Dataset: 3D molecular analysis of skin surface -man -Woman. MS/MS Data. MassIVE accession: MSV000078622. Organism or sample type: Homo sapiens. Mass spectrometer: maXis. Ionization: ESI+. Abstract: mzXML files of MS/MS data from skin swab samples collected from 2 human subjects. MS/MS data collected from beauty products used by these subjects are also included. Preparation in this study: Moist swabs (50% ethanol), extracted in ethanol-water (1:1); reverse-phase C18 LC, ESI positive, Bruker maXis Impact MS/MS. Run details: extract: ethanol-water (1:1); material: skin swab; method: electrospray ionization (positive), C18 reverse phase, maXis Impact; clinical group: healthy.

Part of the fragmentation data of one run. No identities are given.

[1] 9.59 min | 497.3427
MZ, RA
118.1203, 62
135.0040, 45
226.9187, 53
247.0124, 69
293.9790, 47
304.9689, 48
315.7890, 51
328.2385, 59
346.8153, 46
359.0412, 100
363.0271, 47
406.2350, 49
409.1605, 46
417.3493, 55
456.1506, 58
458.9659, 54
463.7740, 49
494.3105, 66

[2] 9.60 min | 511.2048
MZ, RA
142.9413, 100
173.0877, 15
174.9386, 16
175.0360, 15
231.0776, 14
231.0991, 16
237.9782, 17
342.8165, 14
374.2113, 15
378.3228, 17
442.2729, 16
463.2469, 15
463.9240, 15
507.8046, 24
508.3464, 16
508.7648, 14
508.9380, 18
509.2565, 19

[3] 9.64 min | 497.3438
MZ, RA
183.0618, 43
226.9533, 100
260.9666, 29
269.1774, 55
362.9338, 58
363.9220, 39
373.1719, 54
394.3011, 40
407.8646, 39
436.5233, 37
439.3931, 36
454.3833, 49
457.3707, 33
494.5641, 44
495.2858, 35
495.3458, 44
495.4004, 54
495.4432, 45

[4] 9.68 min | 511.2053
MZ, RA
105.0697, 11
142.9419, 100
143.9351, 11
144.9373, 24
155.0654, 9
229.2027, 9
284.9044, 10
309.9555, 9
372.9607, 11
393.8706, 8
475.1013, 7
493.4652, 9
508.3306, 18
508.3737, 11
508.5129, 11
508.5667, 8
508.8046, 7
509.2568, 8

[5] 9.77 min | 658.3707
MZ, RA
157.1193, 59
231.1947, 61
233.1942, 71
243.1777, 71
256.1982, 65
272.1999, 68
300.2014, 71
399.1216, 61
463.2849, 67
475.8304, 61
609.4070, 85
614.7016, 65
644.6382, 100
654.4329, 81
654.8087, 67
654.9525, 66
655.4505, 68
655.9391, 73

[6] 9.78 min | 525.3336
MZ, RA
142.9431, 71
184.8953, 55
251.2501, 57
259.0866, 79
271.1506, 55
304.9622, 66
328.6933, 71
375.2057, 70
389.0869, 61
435.2654, 84
459.0163, 64
496.4284, 54
499.3639, 71
520.0638, 55
522.2629, 71
522.5007, 100
523.2503, 70
523.3116, 91

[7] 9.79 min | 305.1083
MZ, RA
212.9422, 44
230.0356, 74
253.2035, 58
302.9324, 47
303.1037, 50
303.1390, 100

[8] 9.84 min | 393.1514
MZ, RA
103.9872, 69
113.1002, 29
121.1021, 54
127.9350, 100
135.0294, 60
167.0352, 60
170.1024, 88
181.9139, 42
190.8993, 77
226.9544, 69
257.0302, 83
391.0970, 94
391.1931, 71

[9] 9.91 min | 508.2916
MZ, RA
169.8168, 56
243.1250, 52
260.9440, 100
265.9672, 52
315.0108, 63
356.8678, 59
367.3774, 53
371.0563, 59
402.3164, 81
438.2553, 60
440.9575, 64
473.8697, 52
483.7116, 77
504.8075, 82
504.8612, 63
505.3334, 73
505.7649, 52
506.3856, 63

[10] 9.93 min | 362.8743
MZ, RA
90.9764, 35
158.9612, 54
161.2043, 9
211.0349, 31
211.1737, 32
226.9523, 100
273.9822, 41
301.1744, 34
347.3708, 8
360.3768, 23
361.1235, 37
361.1306, 21
361.2009, 50
361.2993, 27

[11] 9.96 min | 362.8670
MZ, RA
98.9595, 5
123.0019, 56
158.9669, 95
171.1502, 18
221.1899, 29
224.9352, 31
226.9529, 100
227.9480, 37
228.9558, 39
264.9332, 27
268.2901, 29
304.9791, 31
318.9835, 33
360.1323, 45
360.3653, 38
361.1077, 52
361.1632, 36

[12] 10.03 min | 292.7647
MZ, RA
141.1047, 72
158.0313, 93
160.1389, 74
161.1439, 89
162.1459, 100
171.1229, 9
226.9607, 87
264.1597, 59
290.6952, 76

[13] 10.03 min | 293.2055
MZ, RA
90.9784, 16
158.9674, 33
160.1340, 100
161.1363, 22
171.7965, 10
207.1013, 15
227.9597, 13
273.2180, 19
279.0560, 15

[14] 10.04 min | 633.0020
MZ, RA
158.9709, 30
202.1053, 30
270.9896, 23
362.9358, 20
461.2654, 23
498.8830, 25
531.0037, 33
551.9639, 29
566.8907, 22
567.3268, 22
591.5286, 32
600.4103, 24
626.2415, 23
629.5130, 22
630.3772, 22
631.1088, 100
631.3770, 34
631.4247, 33

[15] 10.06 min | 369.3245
MZ, RA
97.1034, 18
155.1126, 14
234.0126, 17
239.2478, 19
281.1846, 14
286.9575, 14
301.7691, 20
319.7482, 20
324.3288, 100
325.3313, 41
327.2115, 18
328.2023, 14
349.1880, 16
357.0601, 19
362.1514, 16
367.1262, 16
367.3408, 29
367.3970, 13

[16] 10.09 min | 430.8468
MZ, RA
120.8482, 28
158.9658, 34
161.1719, 24
226.9559, 100
227.9630, 21
285.1296, 3
311.2884, 28
312.3111, 25
361.1331, 20
363.0039, 16
427.2917, 19
428.2384, 21
429.2687, 15

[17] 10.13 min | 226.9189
MZ, RA
90.9811, 90
116.9507, 84
120.0116, 100
134.9715, 100
143.9605, 62
158.9617, 74
170.1023, 66
171.0901, 82
182.8976, 64
184.9895, 54
185.1046, 82
197.1085, 74
198.1101, 70
202.0287, 98
212.0278, 94
225.1022, 82
225.1440, 82

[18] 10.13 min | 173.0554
MZ, RA
116.1064, 100
145.0826, 100

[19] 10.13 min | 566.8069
MZ, RA
117.9904, 50
158.9694, 37
215.0583, 31
226.9462, 37
227.9565, 39
265.9608, 33
270.9828, 37
294.9375, 72
313.9873, 33
362.9281, 100
409.9452, 30
422.2542, 35
430.9202, 48
457.0429, 28
480.2513, 28
495.8596, 33
564.0364, 51
565.2281, 31
